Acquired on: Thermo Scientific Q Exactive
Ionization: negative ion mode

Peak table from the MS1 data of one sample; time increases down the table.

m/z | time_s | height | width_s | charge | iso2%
270.039 | 624 | 4.7e4 | 35 | - | -
388.036 | 624 | 4.5e4 | 43 | - | -
131.139 | 624 | 4.4e4 | 8 | - | -
306.033 | 625 | 2.3e5 | 16 | - | -
222.012 | 625 | 1.7e5 | 32 | - | -
264.022 | 625 | 1.4e5 | 36 | - | -
290.055 | 625 | 1.2e5 | 35 | - | -
140.964 | 625 | 8.2e4 | 16 | - | -
232.026 | 625 | 4.6e4 | 30 | - | -
123.858 | 626 | 7.4e4 | 25 | - | -
207.999 | 626 | 5.3e4 | 35 | - | -
125.855 | 626 | 5.0e4 | 31 | - | -
156.965 | 626 | 4.3e4 | 46 | - | -
353.052 | 626 | 4.1e4 | 14 | - | -
346.025 | 628 | 6.6e4 | 42 | - | -
239.978 | 628 | 5.4e4 | 27 | - | -
130.134 | 629 | 4.3e5 | 14 | - | -
123.989 | 629 | 8.5e4 | 58 | - | -
332.144 | 632 | 3.1e5 | 26 | - | -
181.009 | 632 | 1.1e5 | 57 | - | -
101.981 | 632 | 3.9e4 | 89 | - | -
233.021 | 635 | 1.4e5 | 32 | - | -
204.970 | 635 | 4.5e4 | 55 | - | -
136.891 | 638 | 1.9e5 | 34 | - | -
147.986 | 638 | 1.5e5 | 23 | - | -
135.894 | 638 | 7.2e4 | 26 | - | -
148.906 | 642 | 1.1e5 | 22 | - | -
140.963 | 648 | 1.0e5 | 19 | - | -
216.901 | 650 | 8.7e4 | 16 | - | -
143.991 | 653 | 1.1e5 | 83 | - | -
130.135 | 654 | 9.2e4 | 9 | - | -
77.015 | 655 | 8.1e4 | 7 | - | -
256.995 | 658 | 1.9e5 | 25 | 1 | -
141.070 | 658 | 1.1e5 | 10 | - | -
240.964 | 658 | 6.4e4 | 55 | - | -
338.998 | 658 | 4.4e4 | 22 | - | -
322.967 | 658 | 4.1e4 | 28 | - | -
217.104 | 660 | 9.3e4 | 7 | - | -
177.967 | 660 | 5.3e4 | 77 | - | -
381.009 | 660 | 5.0e4 | 25 | - | -
179.990 | 664 | 1.3e5 | 9 | - | -
124.984 | 666 | 5.9e4 | 73 | - | -
123.946 | 666 | 4.9e4 | 22 | - | -
238.025 | 669 | 2.6e5 | 19 | - | -
414.129 | 669 | 4.1e4 | 10 | - | -
265.044 | 670 | 4.3e5 | 13 | 1 | -
119.050 | 670 | 3.0e5 | 19 | 1 | -
93.034 | 670 | 2.3e5 | 30 | - | -
361.140 | 670 | 1.4e5 | 12 | - | -
181.063 | 670 | 1.3e5 | 19 | - | -
405.104 | 670 | 1.2e5 | 14 | 1 | -
580.160 | 670 | 1.0e5 | 10 | 1 | -
148.906 | 670 | 9.5e4 | 14 | - | -
240.022 | 670 | 9.2e4 | 14 | - | -
216.043 | 670 | 6.0e4 | 14 | - | -
481.090 | 670 | 5.5e4 | 13 | - | -
314.011 | 670 | 5.3e4 | 23 | - | -
435.064 | 670 | 5.2e4 | 13 | - | -
399.096 | 670 | 4.9e4 | 12 | - | -
441.081 | 670 | 4.4e4 | 9 | - | -
278.034 | 671 | 2.2e5 | 26 | 1 | -
459.108 | 671 | 1.2e5 | 14 | 1 | -
276.054 | 671 | 1.1e5 | 19 | - | -
140.963 | 671 | 1.0e5 | 11 | - | -
344.072 | 671 | 8.6e4 | 30 | - | -
130.039 | 671 | 7.4e4 | 9 | - | -
541.111 | 671 | 6.1e4 | 19 | - | -
278.043 | 671 | 5.1e4 | 29 | - | -
148.970 | 671 | 5.0e4 | 20 | - | -
443.131 | 671 | 4.9e4 | 14 | - | -
107.050 | 671 | 3.9e4 | 46 | - | -
179.989 | 673 | 3.9e5 | 12 | 1 | -
322.078 | 673 | 1.7e5 | 23 | - | -
284.051 | 673 | 8.2e4 | 40 | - | -
360.038 | 673 | 7.8e4 | 24 | - | -
399.087 | 673 | 6.6e4 | 17 | - | -
420.059 | 674 | 1.4e5 | 23 | - | -
216.900 | 674 | 1.2e5 | 11 | - | -
496.044 | 674 | 4.3e4 | 22 | - | -
202.048 | 676 | 2.0e5 | 40 | 1 | -
217.104 | 676 | 1.6e5 | 26 | - | -
141.070 | 676 | 1.2e5 | 27 | - | -
236.024 | 676 | 1.1e5 | 27 | - | -
193.910 | 676 | 5.4e4 | 69 | - | -
171.020 | 676 | 4.0e4 | 102 | - | -
236.971 | 679 | 4.5e4 | 48 | - | -
200.935 | 679 | 4.0e4 | 9 | - | -
180.144 | 680 | 2.1e5 | 16 | - | -
179.990 | 680 | 1.7e5 | 21 | - | -
202.987 | 680 | 7.1e4 | 42 | - | -
130.135 | 680 | 5.8e4 | 10 | - | -
125.945 | 680 | 4.1e4 | 14 | - | -
156.990 | 682 | 4.5e5 | 109 | 1 | 8
202.026 | 682 | 4.4e5 | 42 | 1 | 8
299.006 | 682 | 3.2e5 | 41 | 1 | -
374.992 | 682 | 2.1e5 | 36 | 1 | -
359.014 | 682 | 1.2e5 | 22 | - | -
236.992 | 682 | 9.8e4 | 45 | - | -
283.028 | 682 | 9.5e4 | 43 | - | -
166.014 | 682 | 8.6e4 | 47 | - | -
314.946 | 682 | 7.5e4 | 36 | - | -
127.001 | 682 | 6.9e4 | 54 | - | -
332.981 | 682 | 6.2e4 | 38 | - | -
381.009 | 682 | 5.4e4 | 13 | - | -
219.977 | 682 | 5.1e4 | 45 | - | -
180.923 | 682 | 4.7e4 | 38 | - | -
220.996 | 683 | 3.0e5 | 41 | - | -
234.975 | 683 | 1.3e5 | 51 | - | -
183.004 | 683 | 9.5e4 | 18 | - | -
223.020 | 683 | 8.7e4 | 69 | - | -
180.143 | 686 | 1.9e5 | 14 | - | -
88.004 | 686 | 1.1e5 | 17 | - | -
94.972 | 686 | 5.9e4 | 90 | - | -
132.982 | 687 | 3.7e5 | 17 | - | -
146.046 | 687 | 2.4e5 | 7 | - | -
116.035 | 687 | 2.3e5 | 7 | - | -
90.971 | 687 | 2.0e5 | 8 | - | -
210.999 | 687 | 2.0e5 | 37 | - | -
360.152 | 687 | 1.2e5 | 7 | - | -
380.163 | 687 | 8.4e4 | 7 | - | -
156.121 | 687 | 8.0e4 | 7 | - | -
115.003 | 687 | 6.0e4 | 24 | - | -
181.014 | 687 | 5.9e4 | 7 | - | -
215.129 | 687 | 5.7e4 | 6 | - | -
130.051 | 687 | 5.6e4 | 8 | - | -
200.967 | 687 | 5.3e4 | 6 | - | -
211.109 | 687 | 4.6e4 | 6 | - | -
254.170 | 689 | 3.5e5 | 8 | - | -
199.055 | 689 | 3.1e5 | 26 | 1 | -
221.951 | 689 | 2.3e5 | 10 | - | -
126.019 | 689 | 1.7e5 | 11 | - | -
281.039 | 689 | 1.6e5 | 8 | - | -
108.022 | 689 | 1.5e5 | 7 | - | -
134.061 | 689 | 1.2e5 | 8 | - | -
94.030 | 689 | 1.1e5 | 10 | - | -
103.003 | 689 | 1.0e5 | 43 | - | -
148.040 | 689 | 1.0e5 | 23 | - | -
263.016 | 689 | 9.4e4 | 6 | - | -
201.113 | 689 | 8.9e4 | 8 | - | -
432.083 | 689 | 8.3e4 | 7 | - | -
501.215 | 689 | 8.0e4 | 6 | - | -
370.026 | 689 | 6.7e4 | 6 | - | -
495.228 | 689 | 6.4e4 | 6 | - | -
237.091 | 689 | 6.0e4 | 6 | - | -
141.030 | 689 | 5.9e4 | 7 | - | -
82.030 | 689 | 4.9e4 | 21 | - | -
185.081 | 689 | 4.1e4 | 30 | - | -
395.113 | 689 | 4.1e4 | 10 | - | -
142.014 | 689 | 4.1e4 | 7 | - | -
99.020 | 689 | 4.0e4 | 100 | - | -
420.104 | 690 | 4.1e5 | 7 | 1 | -
334.137 | 690 | 2.0e5 | 8 | - | -
258.083 | 690 | 1.8e5 | 18 | - | -
232.038 | 690 | 1.6e5 | 8 | - | -
313.119 | 690 | 1.2e5 | 11 | - | -
132.030 | 690 | 1.1e5 | 7 | - | -
108.029 | 690 | 1.0e5 | 11 | - | -
208.985 | 690 | 8.7e4 | 6 | - | -
183.974 | 690 | 7.8e4 | 7 | - | -
137.024 | 690 | 7.5e4 | 143 | - | -
136.007 | 690 | 7.1e4 | 7 | - | -
336.134 | 690 | 7.0e4 | 7 | - | -
112.937 | 690 | 7.0e4 | 8 | - | -
109.029 | 690 | 6.7e4 | 10 | - | -
234.035 | 690 | 6.5e4 | 4 | - | -
112.040 | 690 | 5.8e4 | 117 | - | -
425.006 | 690 | 4.9e4 | 6 | - | -
251.005 | 690 | 4.6e4 | 30 | - | -
125.035 | 690 | 4.5e4 | 31 | - | -
173.082 | 690 | 4.1e4 | 8 | - | -
232.050 | 691 | 2.7e5 | 18 | - | -
223.798 | 691 | 2.0e5 | 11 | - | -
393.086 | 691 | 2.0e5 | 7 | - | -
221.800 | 691 | 1.9e5 | 14 | - | -
281.107 | 691 | 1.9e5 | 11 | - | -
236.096 | 691 | 1.1e5 | 15 | - | -
100.933 | 691 | 1.0e5 | 11 | - | -
225.795 | 691 | 1.0e5 | 13 | - | -
398.123 | 691 | 8.7e4 | 13 | - | -
395.082 | 691 | 7.4e4 | 8 | - | -
349.091 | 691 | 6.5e4 | 10 | - | -
200.067 | 691 | 6.2e4 | 7 | - | -
354.085 | 691 | 6.0e4 | 7 | - | -
159.066 | 691 | 5.4e4 | 36 | - | -
425.123 | 691 | 5.3e4 | 14 | - | -
560.165 | 691 | 4.8e4 | 7 | - | -
218.828 | 691 | 4.7e4 | 6 | - | -
284.267 | 691 | 4.2e4 | 36 | - | -
297.145 | 691 | 4.1e4 | 7 | - | -
76.970 | 693 | 2.4e5 | 30 | - | -
215.837 | 693 | 2.3e5 | 33 | - | -
254.106 | 693 | 1.8e5 | 10 | - | -
216.830 | 693 | 1.5e5 | 14 | - | -
215.996 | 693 | 1.3e5 | 8 | - | -
319.127 | 693 | 1.2e5 | 10 | - | -
120.016 | 693 | 1.1e5 | 18 | - | -
123.945 | 693 | 1.1e5 | 13 | - | -
200.054 | 693 | 9.8e4 | 16 | - | -
120.020 | 693 | 9.4e4 | 20 | - | -
256.236 | 693 | 8.6e4 | 49 | - | -
379.091 | 693 | 7.2e4 | 11 | - | -
415.067 | 693 | 7.0e4 | 8 | - | -
207.002 | 693 | 5.7e4 | 8 | - | -
155.082 | 693 | 5.4e4 | 13 | - | -
315.141 | 693 | 5.0e4 | 10 | - | -
180.030 | 693 | 4.3e4 | 56 | - | -
127.040 | 693 | 4.3e4 | 162 | - | -
193.025 | 693 | 4.1e4 | 15 | - | -
255.132 | 694 | 3.5e5 | 10 | 1 | -
156.064 | 694 | 2.6e5 | 13 | - | -
135.894 | 694 | 2.2e5 | 24 | - | -
379.112 | 694 | 2.2e5 | 7 | - | -
222.015 | 694 | 1.9e5 | 34 | - | -
233.150 | 694 | 1.8e5 | 8 | - | -
190.039 | 694 | 1.5e5 | 17 | - | -
99.926 | 694 | 1.5e5 | 23 | - | -
236.105 | 694 | 1.5e5 | 20 | - | -
205.004 | 694 | 1.4e5 | 11 | - | -
171.102 | 694 | 1.1e5 | 20 | - | -
289.108 | 694 | 8.9e4 | 10 | - | -
214.048 | 694 | 8.6e4 | 14 | - | -
292.033 | 694 | 8.3e4 | 16 | - | -
96.977 | 694 | 7.8e4 | 27 | - | -
247.990 | 694 | 7.4e4 | 28 | - | -
123.946 | 694 | 7.0e4 | 24 | - | -
534.150 | 694 | 6.9e4 | 11 | - | -
280.077 | 694 | 4.5e4 | 14 | - | -
397.101 | 694 | 4.3e4 | 6 | - | -
335.092 | 694 | 4.2e4 | 14 | - | -
145.040 | 694 | 4.2e4 | 31 | - | -
214.833 | 696 | 4.5e5 | 11 | - | -
274.061 | 696 | 4.4e5 | 17 | 1 | -
250.981 | 696 | 1.6e5 | 29 | - | -
129.092 | 696 | 1.4e5 | 192 | - | -
205.867 | 696 | 1.3e5 | 14 | - | -
315.113 | 696 | 1.1e5 | 7 | - | -
123.858 | 696 | 1.1e5 | 20 | - | -
192.061 | 696 | 1.0e5 | 7 | - | -
331.119 | 696 | 9.9e4 | 11 | - | -
114.056 | 696 | 9.1e4 | 21 | - | -
232.979 | 696 | 8.6e4 | 28 | - | -
314.053 | 696 | 6.7e4 | 26 | - | -
225.051 | 696 | 6.7e4 | 11 | - | -
137.892 | 696 | 6.5e4 | 29 | - | -
139.043 | 696 | 5.6e4 | 14 | - | -
327.181 | 696 | 5.2e4 | 13 | - | -
295.125 | 696 | 4.4e4 | 10 | - | -
220.971 | 696 | 4.2e4 | 14 | - | -
135.045 | 697 | 2.0e5 | 68 | - | -
116.057 | 697 | 2.0e5 | 6 | - | -
157.098 | 697 | 1.2e5 | 10 | - | -
173.056 | 697 | 1.2e5 | 7 | - | -
92.928 | 697 | 1.2e5 | 13 | - | -
203.869 | 697 | 1.2e5 | 13 | - | -
217.835 | 697 | 1.2e5 | 26 | - | -
148.906 | 697 | 1.1e5 | 24 | - | -
356.171 | 697 | 1.1e5 | 18 | - | -
122.024 | 697 | 9.6e4 | 21 | - | -
116.054 | 697 | 8.7e4 | 9 | - | -
164.035 | 697 | 6.1e4 | 24 | - | -
157.050 | 697 | 6.1e4 | 31 | - | -
176.027 | 697 | 6.0e4 | 14 | - | -
236.063 | 697 | 5.3e4 | 13 | - | -
329.152 | 697 | 5.2e4 | 14 | - | -
80.917 | 697 | 4.6e4 | 34 | - | -
251.067 | 697 | 4.5e4 | 14 | - | -
250.145 | 697 | 4.4e4 | 126 | - | -
260.007 | 697 | 4.4e4 | 13 | - | -
371.111 | 697 | 4.3e4 | 10 | - | -
401.130 | 697 | 4.2e4 | 9 | - | -
118.051 | 697 | 4.1e4 | 10 | - | -
132.045 | 697 | 4.1e4 | 27 | - | -
116.092 | 697 | 4.0e4 | 11 | - | -
302.155 | 697 | 4.0e4 | 11 | - | -
225.015 | 698 | 2.7e5 | 24 | - | -
132.900 | 698 | 9.9e4 | 26 | - | -
94.925 | 698 | 7.3e4 | 19 | - | -
173.004 | 698 | 7.2e4 | 18 | - | -
85.029 | 698 | 7.2e4 | 113 | - | -
235.181 | 698 | 5.9e4 | 24 | - | -
170.082 | 698 | 5.7e4 | 20 | - | -
176.983 | 698 | 5.5e4 | 8 | - | -
78.919 | 698 | 5.4e4 | 31 | - | -
210.015 | 698 | 5.0e4 | 30 | - | -
262.028 | 698 | 4.4e4 | 13 | - | -
145.087 | 698 | 4.3e4 | 10 | - | -
210.931 | 700 | 2.2e5 | 24 | - | -
171.066 | 700 | 2.0e5 | 11 | - | -
174.030 | 700 | 1.7e5 | 16 | - | -
195.906 | 700 | 1.2e5 | 21 | - | -
95.980 | 700 | 1.0e5 | 33 | - | -
238.067 | 700 | 9.2e4 | 16 | - | -
173.957 | 700 | 6.6e4 | 24 | - | -
215.032 | 700 | 5.7e4 | 11 | - | -
209.934 | 700 | 5.5e4 | 23 | - | -
298.022 | 700 | 4.3e4 | 20 | - | -
290.037 | 700 | 4.3e4 | 20 | - | -
118.969 | 701 | 6.7e4 | 31 | - | -
110.025 | 701 | 4.1e4 | 102 | - | -
237.950 | 704 | 4.6e4 | 20 | - | -
192.911 | 704 | 4.2e4 | 24 | - | -
272.883 | 706 | 9.2e4 | 16 | - | -
286.912 | 706 | 7.9e4 | 16 | - | -
224.056 | 706 | 6.8e4 | 10 | - | -
232.924 | 706 | 6.1e4 | 16 | - | -
139.999 | 706 | 4.1e4 | 9 | - | -
278.000 | 707 | 2.8e5 | 28 | - | -
154.947 | 707 | 2.7e5 | 28 | - | -
165.019 | 707 | 2.3e5 | 14 | - | -
196.994 | 707 | 2.0e5 | 20 | - | -
313.931 | 707 | 1.4e5 | 14 | - | -
201.049 | 707 | 7.8e4 | 17 | - | -
143.991 | 707 | 7.3e4 | 19 | - | -
256.995 | 707 | 6.9e4 | 14 | - | -
246.981 | 707 | 5.2e4 | 20 | - | -
174.954 | 707 | 4.1e4 | 28 | - | -
236.953 | 708 | 2.5e5 | 23 | - | -
116.033 | 708 | 2.1e5 | 4 | - | -
181.009 | 708 | 1.3e5 | 19 | - | -
188.905 | 708 | 5.7e4 | 30 | - | -
252.978 | 708 | 5.6e4 | 30 | - | -
240.964 | 708 | 4.1e4 | 12 | - | -
99.006 | 710 | 2.6e5 | 33 | - | -
187.097 | 710 | 9.1e4 | 10 | - | -
204.970 | 710 | 7.3e4 | 14 | - | -
320.047 | 711 | 6.0e4 | 13 | - | -
347.140 | 713 | 8.8e4 | 7 | - | -
192.958 | 713 | 7.0e4 | 20 | - | -
123.858 | 713 | 3.9e4 | 18 | - | -
73.029 | 714 | 4.4e5 | 110 | - | -
348.139 | 714 | 3.3e5 | 13 | 1 | -
116.972 | 714 | 1.4e5 | 30 | - | -
285.001 | 716 | 2.4e5 | 7 | - | -
145.030 | 716 | 1.1e5 | 10 | - | -
72.993 | 717 | 4.0e5 | 10 | - | -
74.999 | 717 | 2.8e5 | 4 | - | -
116.033 | 717 | 1.2e5 | 7 | - | -
289.050 | 717 | 1.1e5 | 11 | - | -
207.058 | 717 | 9.8e4 | 10 | - | -
283.141 | 717 | 8.1e4 | 11 | - | -
240.155 | 717 | 5.7e4 | 8 | - | -
534.222 | 717 | 4.8e4 | 11 | - | -
331.097 | 717 | 4.7e4 | 13 | - | -
247.948 | 719 | 1.6e5 | 15 | - | -
225.054 | 719 | 1.4e5 | 7 | - | -
158.939 | 719 | 1.4e5 | 14 | - | -
312.988 | 719 | 1.3e5 | 20 | - | -
160.089 | 719 | 1.2e5 | 16 | - | -
475.133 | 719 | 9.0e4 | 8 | - | -
407.136 | 719 | 6.3e4 | 11 | - | -
381.009 | 719 | 4.5e4 | 14 | - | -
197.093 | 719 | 4.2e4 | 10 | - | -
120.987 | 719 | 4.1e4 | 16 | - | -
87.027 | 720 | 3.6e5 | 6 | - | -
470.227 | 720 | 3.2e5 | 13 | - | -
156.027 | 720 | 2.1e5 | 38 | - | -
301.151 | 720 | 1.0e5 | 14 | - | -
265.002 | 720 | 6.5e4 | 10 | - | -
469.224 | 720 | 6.2e4 | 11 | - | -
409.103 | 720 | 4.7e4 | 15 | - | -
223.798 | 720 | 4.6e4 | 14 | - | -
217.105 | 720 | 4.1e4 | 30 | - | -
72.993 | 721 | 4.5e5 | 8 | - | -
196.061 | 721 | 3.2e5 | 31 | 1 | -
250.076 | 721 | 3.1e5 | 36 | - | -
94.038 | 721 | 2.6e5 | 6 | - | -
214.833 | 721 | 1.8e5 | 18 | - | -
114.934 | 721 | 9.5e4 | 41 | - | -
382.145 | 721 | 9.3e4 | 15 | - | -
246.065 | 721 | 6.3e4 | 10 | - | -
248.973 | 721 | 5.5e4 | 109 | - | -
227.005 | 721 | 5.3e4 | 18 | - | -
219.945 | 721 | 4.7e4 | 17 | - | -
130.040 | 721 | 4.5e4 | 21 | - | -
367.153 | 723 | 1.8e5 | 24 | - | -
343.074 | 723 | 8.1e4 | 32 | - | -
484.243 | 723 | 7.5e4 | 14 | - | -
140.964 | 723 | 6.3e4 | 18 | - | -
116.035 | 723 | 6.0e4 | 8 | - | -
242.052 | 723 | 5.5e4 | 15 | - | -
258.073 | 723 | 5.2e4 | 14 | - | -
283.053 | 723 | 5.0e4 | 11 | - | -
543.191 | 723 | 4.9e4 | 15 | - | -
115.939 | 723 | 4.9e4 | 7 | - | -
222.943 | 724 | 2.1e5 | 19 | - | -
77.015 | 724 | 1.9e5 | 10 | - | -
281.107 | 724 | 1.8e5 | 25 | - | -
365.146 | 724 | 1.8e5 | 18 | - | -
249.068 | 724 | 1.3e5 | 13 | - | -
402.161 | 724 | 7.6e4 | 7 | - | -
281.037 | 724 | 6.7e4 | 18 | - | -
267.000 | 724 | 6.1e4 | 25 | - | -
74.044 | 726 | 4.2e5 | 13 | - | -
267.079 | 726 | 3.8e5 | 34 | - | -
223.157 | 726 | 2.0e5 | 11 | - | -
222.944 | 726 | 1.8e5 | 17 | - | -
201.071 | 726 | 1.4e5 | 31 | - | -
215.032 | 726 | 1.3e5 | 25 | - | -
401.115 | 726 | 1.2e5 | 24 | - | -
249.075 | 726 | 1.0e5 | 17 | - | -
